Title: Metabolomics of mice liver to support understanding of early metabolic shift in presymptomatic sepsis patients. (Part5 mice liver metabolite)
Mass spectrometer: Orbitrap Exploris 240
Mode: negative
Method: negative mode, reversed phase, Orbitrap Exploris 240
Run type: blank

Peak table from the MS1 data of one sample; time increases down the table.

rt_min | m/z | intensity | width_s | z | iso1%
6.82 | 240.872 | 8.2e4 | 101 | - | -
6.82 | 279.866 | 4.3e4 | 50 | - | -
6.83 | 281.863 | 2.9e4 | 45 | - | -
6.83 | 222.902 | 2.9e4 | 37 | - | -
6.83 | 212.921 | 2.8e4 | 28 | - | -
6.83 | 657.750 | 2.4e4 | 7 | - | -
6.83 | 247.877 | 2.3e4 | 14 | - | -
6.84 | 270.971 | 6.1e4 | 47 | - | -
6.84 | 195.855 | 3.1e4 | 74 | - | -
6.84 | 180.919 | 2.6e4 | 6 | - | -
6.85 | 236.979 | 9.4e4 | 5 | - | -
6.85 | 133.907 | 9.3e4 | 58 | - | -
6.85 | 216.864 | 6.1e4 | 58 | - | -
6.85 | 191.860 | 6.0e4 | 69 | - | -
6.85 | 367.013 | 5.2e4 | 3 | - | -
6.85 | 377.041 | 5.2e4 | 3 | - | -
6.85 | 331.036 | 4.6e4 | 3 | - | -
6.85 | 271.874 | 3.2e4 | 78 | - | -
6.85 | 176.875 | 2.8e4 | 10 | - | -
6.85 | 174.926 | 2.4e4 | 6 | - | -
6.85 | 321.007 | 2.3e4 | 4 | - | -
6.86 | 205.883 | 3.3e4 | 11 | - | -
6.86 | 171.947 | 2.5e4 | 5 | - | -
6.86 | 466.748 | 2.4e4 | 27 | - | -
6.87 | 146.935 | 3.4e4 | 27 | - | -
6.87 | 261.900 | 2.9e4 | 49 | - | -
6.87 | 305.871 | 2.5e4 | 23 | - | -
6.88 | 261.864 | 2.5e4 | 47 | - | -
6.90 | 297.827 | 7.8e4 | 84 | - | -
6.90 | 245.887 | 6.8e4 | 65 | - | -
6.90 | 676.797 | 2.9e4 | 4 | - | -
6.90 | 198.114 | 2.7e4 | 3 | - | -
6.90 | 358.841 | 2.5e4 | 13 | - | -
6.91 | 289.140 | 9.7e4 | 4 | - | -
6.91 | 554.720 | 7.9e4 | 80 | - | -
6.91 | 243.135 | 5.9e4 | 5 | - | -
6.91 | 357.128 | 5.5e4 | 3 | - | -
6.91 | 206.855 | 5.1e4 | 37 | - | -
6.91 | 121.913 | 2.4e4 | 29 | - | -
6.92 | 289.895 | 4.1e4 | 44 | - | -
6.94 | 131.071 | 3.9e4 | 14 | - | -
6.94 | 102.957 | 3.7e4 | 88 | - | -
6.94 | 532.790 | 2.4e4 | 7 | - | -
6.96 | 102.934 | 6.7e4 | 20 | - | -
6.96 | 134.047 | 2.8e4 | 58 | - | -
6.97 | 384.175 | 4.4e4 | 3 | - | -
6.99 | 171.066 | 7.5e4 | 3 | - | -
6.99 | 180.879 | 3.5e4 | 63 | - | -
7.01 | 250.884 | 5.7e4 | 31 | - | -
7.01 | 199.043 | 5.2e4 | 3 | - | -
7.02 | 218.868 | 2.3e4 | 7 | - | -
7.03 | 151.884 | 7.1e4 | 24 | - | -
7.03 | 124.886 | 3.2e4 | 26 | - | -
7.03 | 237.873 | 3.1e4 | 53 | - | -
7.03 | 212.864 | 2.6e4 | 15 | - | -
7.03 | 130.984 | 2.4e4 | 17 | - | -
7.03 | 576.862 | 2.3e4 | 7 | - | -
7.04 | 176.875 | 2.9e4 | 18 | - | -
7.04 | 410.812 | 2.8e4 | 33 | - | -
7.04 | 355.849 | 2.5e4 | 9 | - | -
7.04 | 186.853 | 2.4e4 | 11 | - | -
7.04 | 604.792 | 2.4e4 | 11 | - | -
7.05 | 324.007 | 4.6e4 | 3 | - | -
7.05 | 334.036 | 4.4e4 | 3 | - | -
7.05 | 157.087 | 3.0e4 | 4 | - | -
7.05 | 690.694 | 2.7e4 | 21 | - | -
7.05 | 252.881 | 2.5e4 | 22 | - | -
7.05 | 191.855 | 2.3e4 | 3 | - | -
7.06 | 155.897 | 5.6e4 | 44 | - | -
7.06 | 524.775 | 3.6e4 | 61 | - | -
7.06 | 747.692 | 2.6e4 | 11 | - | -
7.06 | 168.876 | 2.5e4 | 16 | - | -
7.06 | 266.896 | 2.4e4 | 29 | - | -
7.06 | 508.875 | 2.2e4 | 13 | - | -
7.07 | 182.989 | 8.4e4 | 7 | - | -
7.07 | 285.080 | 6.4e4 | 3 | - | -
7.07 | 172.894 | 3.6e4 | 19 | - | -
7.07 | 191.932 | 3.3e4 | 17 | - | -
7.07 | 93.909 | 3.0e4 | 21 | - | -
7.07 | 165.933 | 2.7e4 | 39 | - | -
7.07 | 657.750 | 2.4e4 | 15 | - | -
7.08 | 199.887 | 5.3e4 | 55 | - | -
7.08 | 372.899 | 2.5e4 | 4 | - | -
7.08 | 281.863 | 2.5e4 | 5 | - | -
7.08 | 269.838 | 2.3e4 | 11 | - | -
7.08 | 558.717 | 2.2e4 | 13 | - | -
7.10 | 230.986 | 7.7e4 | 3 | - | -
7.10 | 394.904 | 4.4e4 | 27 | - | -
7.10 | 267.934 | 2.3e4 | 29 | - | -
7.10 | 159.878 | 2.3e4 | 27 | - | -
7.11 | 261.134 | 9.4e4 | 3 | - | -
7.11 | 227.093 | 6.4e4 | 2 | - | -
7.11 | 187.842 | 4.4e4 | 27 | - | -
7.12 | 154.974 | 3.9e4 | 113 | - | -
7.12 | 224.909 | 3.0e4 | 63 | - | -
7.12 | 160.976 | 2.6e4 | 45 | - | -
7.13 | 210.867 | 6.0e4 | 55 | - | -
7.13 | 536.805 | 3.6e4 | 77 | - | -
7.13 | 212.921 | 2.7e4 | 18 | - | -
7.13 | 212.864 | 2.4e4 | 12 | - | -
7.14 | 330.827 | 2.7e4 | 35 | - | -
7.14 | 179.981 | 2.5e4 | 15 | - | -
7.14 | 586.818 | 2.4e4 | 23 | - | -
7.14 | 446.832 | 2.4e4 | 22 | - | -
7.15 | 205.014 | 3.9e4 | 28 | - | -
7.15 | 204.974 | 3.2e4 | 23 | - | -
7.15 | 214.926 | 3.0e4 | 81 | - | -
7.15 | 179.903 | 2.9e4 | 63 | - | -
7.15 | 94.917 | 2.8e4 | 42 | - | -
7.15 | 318.872 | 2.6e4 | 18 | - | -
7.15 | 218.868 | 2.5e4 | 5 | - | -
7.15 | 484.835 | 2.3e4 | 7 | - | -
7.16 | 178.880 | 7.2e4 | 79 | - | -
7.16 | 320.834 | 2.6e4 | 3 | - | -
7.16 | 341.804 | 2.2e4 | 15 | - | -
7.17 | 152.978 | 5.2e4 | 39 | - | -
7.17 | 209.919 | 3.7e4 | 7 | - | -
7.17 | 204.018 | 2.9e4 | 29 | - | -
7.17 | 190.923 | 2.6e4 | 4 | - | -
7.17 | 288.936 | 2.5e4 | 8 | - | -
7.17 | 299.825 | 2.4e4 | 14 | - | -
7.18 | 176.906 | 3.0e4 | 42 | - | -
7.18 | 149.004 | 2.5e4 | 11 | - | -
7.19 | 226.892 | 7.8e4 | 56 | - | -
7.19 | 219.951 | 5.9e4 | 25 | - | -
7.19 | 556.720 | 4.0e4 | 15 | - | -
7.19 | 146.935 | 3.4e4 | 23 | - | -
7.19 | 241.914 | 3.3e4 | 20 | - | -
7.19 | 247.902 | 3.1e4 | 51 | - | -
7.22 | 136.984 | 3.7e4 | 31 | - | -
7.22 | 611.717 | 2.5e4 | 11 | - | -
7.22 | 305.870 | 2.5e4 | 13 | - | -
7.23 | 203.074 | 2.7e4 | 23 | - | -
7.23 | 168.875 | 2.4e4 | 7 | - | -
7.23 | 395.893 | 2.3e4 | 9 | - | -
7.24 | 211.098 | 9.5e4 | 3 | - | -
7.24 | 230.986 | 6.0e4 | 5 | - | -
7.24 | 294.982 | 5.8e4 | 3 | - | -
7.24 | 228.908 | 3.6e4 | 80 | - | -
7.24 | 257.906 | 3.4e4 | 40 | - | -
7.24 | 121.029 | 2.8e4 | 19 | - | -
7.24 | 318.872 | 2.7e4 | 15 | - | -
7.24 | 472.761 | 2.5e4 | 15 | - | -
7.24 | 302.874 | 2.5e4 | 71 | - | -
7.24 | 480.811 | 2.4e4 | 12 | - | -
7.24 | 252.830 | 2.3e4 | 5 | - | -
7.25 | 105.017 | 2.9e4 | 21 | - | -
7.25 | 173.876 | 2.5e4 | 5 | - | -
7.25 | 174.951 | 2.5e4 | 69 | - | -
7.26 | 212.911 | 5.3e4 | 7 | - | -
7.26 | 142.929 | 2.3e4 | 6 | - | -
7.26 | 660.824 | 2.3e4 | 10 | - | -
7.27 | 301.931 | 6.8e4 | 3 | - | -
7.27 | 209.923 | 3.2e4 | 10 | - | -
7.28 | 321.991 | 8.0e4 | 3 | - | -
7.28 | 209.080 | 7.7e4 | 2 | - | -
7.28 | 125.097 | 7.1e4 | 3 | - | -
7.28 | 299.096 | 6.0e4 | 3 | - | -
7.28 | 311.962 | 5.7e4 | 3 | - | -
7.28 | 339.956 | 4.2e4 | 3 | - | -
7.31 | 155.071 | 4.7e4 | 3 | - | -
7.31 | 738.767 | 2.4e4 | 23 | - | -
7.32 | 255.070 | 4.4e4 | 2 | - | -
7.32 | 329.990 | 4.3e4 | 4 | - | -
7.32 | 626.705 | 2.3e4 | 4 | - | -
7.33 | 362.031 | 7.7e4 | 3 | - | -
7.33 | 327.994 | 6.4e4 | 3 | - | -
7.35 | 223.901 | 4.6e4 | 20 | - | -
7.35 | 145.087 | 4.3e4 | 4 | - | -
7.36 | 303.145 | 5.3e4 | 3 | - | -
7.36 | 167.108 | 2.8e4 | 4 | - | -
7.37 | 466.795 | 2.5e4 | 12 | - | -
7.38 | 371.255 | 5.3e4 | 3 | - | -
7.38 | 171.066 | 3.0e4 | 18 | - | -
7.39 | 255.062 | 9.4e4 | 3 | - | -
7.39 | 259.119 | 2.3e4 | 3 | - | -
7.40 | 223.028 | 6.0e4 | 3 | - | -
7.40 | 385.962 | 4.2e4 | 3 | - | -
7.40 | 271.119 | 3.0e4 | 9 | - | -
7.40 | 452.850 | 2.3e4 | 20 | - | -
7.42 | 185.082 | 8.9e4 | 4 | - | -
7.43 | 86.947 | 2.7e4 | 7 | - | -
7.43 | 390.872 | 2.5e4 | 9 | - | -
7.43 | 417.851 | 2.4e4 | 16 | - | -
7.44 | 210.077 | 5.7e4 | 3 | - | -
7.44 | 251.129 | 3.8e4 | 3 | - | -
7.44 | 410.865 | 2.3e4 | 5 | - | -
7.45 | 313.112 | 2.9e4 | 4 | - | -
7.45 | 594.838 | 2.4e4 | 5 | - | -
7.46 | 299.027 | 3.0e4 | 7 | - | -
7.46 | 403.197 | 2.7e4 | 3 | - | -
7.46 | 255.124 | 2.4e4 | 9 | - | -
7.48 | 84.991 | 3.8e4 | 56 | - | -
7.49 | 159.103 | 2.3e4 | 5 | - | -
7.52 | 384.861 | 7.7e4 | 58 | - | -
7.52 | 168.103 | 6.0e4 | 3 | - | -
7.54 | 185.118 | 9.4e4 | 3 | - | -
7.54 | 269.086 | 5.4e4 | 3 | - | -
7.54 | 193.985 | 3.4e4 | 3 | - | -
7.54 | 690.694 | 3.1e4 | 21 | - | -
7.55 | 188.951 | 7.2e4 | 2 | - | -
7.55 | 294.065 | 6.2e4 | 3 | - | -
7.55 | 126.905 | 2.6e4 | 105 | - | -
7.55 | 598.779 | 2.6e4 | 16 | - | -
7.55 | 604.793 | 2.3e4 | 20 | - | -
7.57 | 417.213 | 5.6e4 | 4 | - | -
7.57 | 530.792 | 3.7e4 | 54 | - | -
7.57 | 224.909 | 2.3e4 | 8 | - | -
7.58 | 152.035 | 8.4e4 | 3 | - | -
7.58 | 287.150 | 4.1e4 | 3 | - | -
7.58 | 679.704 | 2.4e4 | 9 | - | -
7.58 | 483.792 | 2.3e4 | 19 | - | -
7.59 | 345.155 | 7.1e4 | 3 | - | -
7.59 | 171.947 | 4.1e4 | 22 | - | -
7.59 | 130.940 | 2.9e4 | 39 | - | -
7.62 | 159.103 | 3.8e4 | 3 | - | -
7.62 | 617.768 | 3.2e4 | 41 | - | -
7.62 | 417.850 | 2.4e4 | 3 | - | -
7.62 | 114.990 | 2.3e4 | 5 | - | -
7.63 | 442.167 | 3.2e4 | 21 | - | -
7.63 | 464.879 | 2.8e4 | 19 | - | -
7.63 | 744.784 | 2.6e4 | 22 | - | -
7.63 | 480.774 | 2.3e4 | 26 | - | -
7.64 | 221.082 | 6.9e4 | 3 | - | -
7.64 | 654.805 | 2.3e4 | 4 | - | -
7.65 | 489.825 | 3.4e4 | 23 | - | -
7.65 | 239.129 | 2.8e4 | 7 | - | -
7.66 | 263.866 | 2.6e4 | 35 | - | -
7.67 | 133.907 | 6.7e4 | 15 | - | -
7.67 | 413.191 | 5.9e4 | 3 | - | -
7.68 | 175.942 | 4.7e4 | 77 | - | -
7.68 | 591.762 | 3.0e4 | 12 | - | -
7.68 | 410.812 | 2.9e4 | 24 | - | -
7.68 | 174.865 | 2.5e4 | 15 | - | -
7.68 | 136.892 | 2.4e4 | 11 | - | -
7.69 | 147.947 | 6.1e4 | 7 | - | -
7.69 | 384.935 | 5.9e4 | 69 | - | -
7.69 | 201.867 | 3.6e4 | 11 | - | -
7.69 | 141.936 | 2.7e4 | 25 | - | -
7.69 | 142.929 | 2.6e4 | 4 | - | -
7.69 | 266.919 | 2.4e4 | 16 | - | -
7.69 | 392.894 | 2.4e4 | 23 | - | -
7.70 | 520.910 | 3.0e4 | 26 | - | -
7.70 | 293.177 | 2.5e4 | 17 | - | -
7.70 | 146.942 | 2.3e4 | 7 | - | -
7.70 | 515.823 | 2.2e4 | 3 | - | -
7.72 | 165.894 | 3.3e4 | 21 | - | -
7.72 | 341.142 | 3.1e4 | 3 | - | -
7.72 | 463.888 | 2.9e4 | 7 | - | -
7.72 | 488.778 | 2.9e4 | 10 | - | -
7.72 | 302.874 | 2.6e4 | 10 | - | -
7.72 | 325.148 | 2.5e4 | 4 | - | -
7.72 | 306.908 | 2.5e4 | 25 | - | -
7.72 | 87.925 | 2.4e4 | 9 | - | -
7.73 | 102.934 | 8.3e4 | 29 | - | -
7.73 | 297.047 | 5.0e4 | 4 | - | -
7.73 | 173.118 | 4.8e4 | 5 | - | -
7.73 | 325.907 | 4.4e4 | 51 | - | -
7.73 | 532.789 | 2.4e4 | 31 | - | -
7.74 | 624.754 | 3.1e4 | 24 | - | -
7.74 | 249.113 | 2.6e4 | 3 | - | -
7.74 | 451.808 | 2.5e4 | 8 | - | -
7.75 | 223.901 | 7.9e4 | 15 | - | -
7.75 | 126.905 | 3.2e4 | 13 | - | -
7.75 | 690.694 | 2.7e4 | 9 | - | -
7.76 | 416.207 | 8.1e4 | 4 | - | -
7.76 | 202.929 | 3.1e4 | 17 | - | -
7.76 | 89.941 | 2.8e4 | 21 | - | -
7.77 | 327.164 | 4.0e4 | 6 | - | -
7.78 | 253.145 | 7.6e4 | 2 | - | -
7.78 | 530.867 | 6.6e4 | 42 | - | -
7.78 | 411.881 | 6.2e4 | 71 | - | -
7.78 | 324.880 | 4.4e4 | 12 | - | -
7.78 | 320.834 | 2.7e4 | 5 | - | -
7.78 | 404.954 | 2.7e4 | 7 | - | -
7.78 | 355.849 | 2.5e4 | 25 | - | -
7.78 | 475.780 | 2.3e4 | 25 | - | -
7.79 | 406.862 | 2.6e4 | 15 | - | -
7.79 | 301.166 | 2.6e4 | 5 | - | -
7.80 | 462.878 | 9.7e4 | 87 | - | -
7.80 | 193.087 | 8.0e4 | 3 | - | -
7.80 | 470.838 | 7.2e4 | 79 | - | -
7.80 | 406.847 | 5.4e4 | 42 | - | -
7.80 | 392.894 | 3.2e4 | 18 | - | -
7.80 | 538.826 | 3.2e4 | 11 | - | -
7.80 | 214.926 | 2.9e4 | 7 | - | -
7.80 | 224.909 | 2.9e4 | 13 | - | -
7.80 | 539.825 | 2.9e4 | 22 | - | -
7.80 | 790.694 | 2.7e4 | 4 | - | -
7.80 | 318.872 | 2.7e4 | 5 | - | -
7.80 | 602.765 | 2.5e4 | 20 | - | -
7.81 | 464.880 | 3.4e4 | 4 | - | -
7.81 | 314.848 | 3.2e4 | 3 | - | -
7.81 | 403.849 | 3.1e4 | 8 | - | -
7.81 | 223.951 | 2.7e4 | 8 | - | -
7.81 | 654.804 | 2.6e4 | 9 | - | -
7.81 | 305.910 | 2.2e4 | 5 | - | -
7.83 | 381.987 | 1.0e5 | 3 | - | -
7.83 | 676.797 | 7.7e4 | 46 | - | -
7.83 | 339.164 | 2.5e4 | 4 | - | -
7.84 | 165.844 | 3.4e4 | 17 | - | -
7.84 | 209.929 | 2.5e4 | 17 | - | -
7.85 | 316.948 | 9.6e4 | 89 | - | -
7.85 | 412.192 | 7.2e4 | 11 | - | -
7.85 | 241.914 | 5.3e4 | 6 | - | -
7.85 | 174.926 | 5.2e4 | 6 | - | -
7.85 | 474.781 | 4.2e4 | 65 | - | -
7.85 | 474.192 | 3.2e4 | 11 | - | -
7.85 | 344.864 | 2.7e4 | 30 | - | -
7.85 | 261.901 | 2.4e4 | 5 | - | -
7.86 | 145.923 | 8.6e4 | 9 | - | -
7.86 | 83.931 | 5.5e4 | 9 | - | -
7.86 | 171.947 | 4.5e4 | 4 | - | -
7.86 | 426.829 | 4.3e4 | 30 | - | -
7.86 | 385.163 | 4.1e4 | 9 | - | -
7.86 | 386.860 | 4.1e4 | 31 | - | -
7.86 | 498.785 | 3.8e4 | 19 | - | -
7.86 | 756.740 | 3.5e4 | 19 | - | -
7.86 | 312.836 | 3.3e4 | 3 | - | -
7.86 | 678.797 | 3.3e4 | 47 | - | -
7.86 | 222.841 | 2.6e4 | 11 | - | -
7.86 | 480.774 | 2.4e4 | 7 | - | -
7.86 | 417.850 | 2.4e4 | 11 | - | -
7.86 | 89.941 | 2.3e4 | 9 | - | -
7.86 | 130.939 | 2.2e4 | 7 | - | -
7.87 | 542.822 | 9.3e4 | 76 | - | -
7.87 | 346.863 | 4.0e4 | 22 | - | -
7.87 | 541.824 | 3.7e4 | 53 | - | -
7.87 | 215.862 | 2.7e4 | 15 | - | -
7.87 | 679.705 | 2.5e4 | 7 | - | -
7.88 | 102.934 | 8.0e4 | 4 | - | -
7.88 | 622.761 | 5.7e4 | 78 | - | -
7.88 | 747.692 | 5.5e4 | 17 | - | -
7.88 | 390.871 | 3.4e4 | 13 | - | -
7.88 | 188.887 | 2.9e4 | 6 | - | -
7.88 | 203.074 | 2.5e4 | 11 | - | -
7.88 | 292.883 | 2.4e4 | 5 | - | -
7.88 | 182.902 | 2.4e4 | 11 | - | -
7.89 | 396.891 | 8.6e4 | 84 | - | -
7.89 | 598.854 | 5.3e4 | 32 | - | -
7.89 | 162.893 | 5.1e4 | 28 | - | -
7.89 | 204.897 | 3.5e4 | 29 | - | -
7.89 | 271.874 | 3.1e4 | 20 | - | -
7.89 | 248.922 | 3.0e4 | 19 | - | -
7.89 | 187.873 | 2.9e4 | 12 | - | -
7.89 | 690.693 | 2.9e4 | 3 | - | -
7.89 | 223.951 | 2.9e4 | 9 | - | -
7.89 | 582.881 | 2.6e4 | 21 | - | -
7.89 | 265.877 | 2.3e4 | 14 | - | -
7.89 | 147.935 | 2.3e4 | 7 | - | -
7.90 | 315.182 | 7.7e4 | 3 | - | -
7.90 | 207.968 | 5.3e4 | 67 | - | -
7.90 | 489.825 | 4.6e4 | 28 | - | -
7.90 | 624.754 | 4.4e4 | 19 | - | -
7.90 | 394.818 | 3.1e4 | 6 | - | -
7.91 | 619.767 | 5.7e4 | 62 | - | -
7.91 | 341.179 | 4.7e4 | 4 | - | -
7.91 | 660.824 | 4.6e4 | 66 | - | -
7.91 | 289.895 | 4.3e4 | 62 | - | -
7.91 | 617.767 | 3.9e4 | 30 | - | -
7.91 | 520.910 | 3.1e4 | 9 | - | -
7.91 | 321.872 | 2.8e4 | 11 | - | -
7.91 | 333.865 | 2.6e4 | 9 | - | -
7.91 | 532.790 | 2.5e4 | 5 | - | -
7.92 | 129.976 | 1.0e5 | 123 | - | -
7.92 | 686.752 | 8.4e4 | 71 | - | -
7.92 | 102.934 | 7.0e4 | 3 | - | -
7.92 | 186.934 | 3.9e4 | 29 | - | -
7.92 | 75.009 | 3.1e4 | 7 | - | -
7.92 | 598.779 | 3.1e4 | 24 | - | -
7.92 | 119.033 | 2.9e4 | 14 | - | -
7.92 | 195.904 | 2.6e4 | 6 | - | -
7.92 | 451.808 | 2.6e4 | 6 | - | -
7.94 | 690.750 | 4.3e4 | 38 | - | -
7.94 | 530.792 | 3.7e4 | 9 | - | -
7.94 | 815.681 | 2.9e4 | 6 | - | -
7.94 | 347.841 | 2.9e4 | 6 | - | -
7.94 | 488.779 | 2.8e4 | 9 | - | -
7.94 | 592.763 | 2.3e4 | 5 | - | -
7.95 | 263.866 | 4.3e4 | 11 | - | -
7.95 | 477.778 | 3.6e4 | 27 | - | -
7.95 | 611.717 | 3.4e4 | 15 | - | -
7.95 | 344.864 | 2.9e4 | 7 | - | -
7.95 | 215.862 | 2.6e4 | 3 | - | -
7.95 | 174.865 | 2.6e4 | 7 | - | -
7.96 | 147.942 | 3.6e4 | 39 | - | -
7.96 | 324.908 | 2.8e4 | 39 | - | -
7.96 | 115.926 | 2.7e4 | 4 | - | -
7.96 | 218.952 | 2.7e4 | 14 | - | -
7.96 | 324.846 | 2.3e4 | 5 | - | -
7.97 | 418.041 | 9.6e4 | 3 | - | -
7.97 | 223.134 | 9.3e4 | 3 | - | -
7.97 | 180.067 | 7.1e4 | 3 | - | -
7.97 | 451.076 | 5.4e4 | 3 | - | -
7.97 | 309.173 | 3.6e4 | 13 | - | -
7.97 | 414.851 | 3.3e4 | 12 | - | -
7.97 | 480.793 | 3.2e4 | 9 | - | -
7.97 | 388.890 | 2.8e4 | 10 | - | -
7.97 | 860.677 | 2.7e4 | 20 | - | -
7.98 | 601.762 | 6.5e4 | 44 | - | -
